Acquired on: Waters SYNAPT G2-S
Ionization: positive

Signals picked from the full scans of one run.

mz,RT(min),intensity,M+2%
172.095,1.94,3.7e3,-
156.076,1.94,3.6e3,-
150.053,1.94,3.4e3,-
178.121,1.94,3.0e3,-
238.105,1.94,3.0e3,-
110.070,1.94,2.8e3,-
194.115,1.94,2.7e3,-
250.107,1.94,2.6e3,-
243.081,1.94,2.3e3,-
197.090,1.94,2.3e3,-
155.068,1.94,2.3e3,-
188.069,2.00,3.5e5,-
146.059,2.00,1.5e5,-
151.037,2.00,7.6e4,-
385.142,2.00,4.9e4,-
144.079,2.00,4.7e4,-
118.064,2.00,4.2e4,-
205.095,2.00,3.8e4,-
399.121,2.00,2.7e4,-
162.053,2.00,2.6e4,-
143.070,2.00,2.0e4,-
344.202,2.00,1.2e4,-
302.192,2.00,1.0e4,-
123.043,2.00,8.0e3,-
132.079,2.00,7.8e3,-
134.059,2.00,5.1e3,-
286.137,2.00,5.1e3,-
115.053,2.00,5.0e3,-
252.084,2.00,4.0e3,-
190.084,2.00,3.6e3,-
160.073,2.00,3.6e3,-
255.081,2.00,3.5e3,-
211.105,2.00,3.5e3,-
213.121,2.00,3.4e3,-
269.146,2.00,3.2e3,-
183.111,2.00,3.0e3,-
212.088,2.00,2.9e3,-
167.068,2.00,2.8e3,-
163.038,2.00,2.8e3,-
257.098,2.00,2.6e3,-
